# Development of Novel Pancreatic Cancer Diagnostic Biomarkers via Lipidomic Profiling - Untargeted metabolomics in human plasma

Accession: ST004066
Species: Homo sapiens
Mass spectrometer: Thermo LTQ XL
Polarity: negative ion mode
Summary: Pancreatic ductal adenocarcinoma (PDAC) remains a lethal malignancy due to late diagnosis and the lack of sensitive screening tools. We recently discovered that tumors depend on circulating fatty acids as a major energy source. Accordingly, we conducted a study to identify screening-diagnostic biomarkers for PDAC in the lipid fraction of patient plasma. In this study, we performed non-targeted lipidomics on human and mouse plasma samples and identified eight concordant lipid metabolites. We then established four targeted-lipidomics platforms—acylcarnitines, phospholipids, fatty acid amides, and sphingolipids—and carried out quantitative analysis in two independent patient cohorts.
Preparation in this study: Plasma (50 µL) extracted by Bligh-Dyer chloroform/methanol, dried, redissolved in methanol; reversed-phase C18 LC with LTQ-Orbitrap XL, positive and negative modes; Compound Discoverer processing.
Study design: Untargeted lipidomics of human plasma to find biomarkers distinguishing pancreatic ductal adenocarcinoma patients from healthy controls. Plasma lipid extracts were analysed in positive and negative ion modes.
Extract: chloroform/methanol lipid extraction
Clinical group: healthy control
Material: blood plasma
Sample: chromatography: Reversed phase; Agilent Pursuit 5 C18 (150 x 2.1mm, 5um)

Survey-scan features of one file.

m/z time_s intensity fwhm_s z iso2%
316.946 1047 3.9e5 28 - -
113.989 1047 3.9e4 10 - -
158.978 1053 1.4e5 7 - -
226.965 1053 1.2e5 8 - -
378.917 1053 8.0e4 16 - -
294.952 1053 5.6e4 6 - -
128.975 1066 7.9e4 41 - -
343.993 1066 5.2e4 21 - -
190.928 1078 6.3e4 7 - -
91.004 1083 4.3e5 6 - -
91.004 1093 7.7e5 2 - -
190.928 1093 7.6e4 97 - -
164.927 1093 6.8e4 61 - -
140.986 1111 5.5e4 5 - -
91.004 1116 4.6e5 5 - -
384.933 1116 6.1e4 11 - -
91.004 1126 5.2e5 6 - -
140.986 1128 9.0e4 26 - -
226.965 1132 4.8e4 12 - -
164.927 1144 5.2e4 7 - -
91.004 1151 5.3e5 2 - -
164.927 1158 5.3e4 5 - -
91.004 1164 4.7e5 7 - -
91.004 1171 8.6e5 2 - -
132.867 1171 7.2e4 25 - -
164.927 1175 5.0e4 2 - -
164.927 1186 5.5e4 5 - -
91.004 1190 6.9e5 2 - -
378.916 1196 5.8e4 4 - -
226.965 1196 5.5e4 6 - -
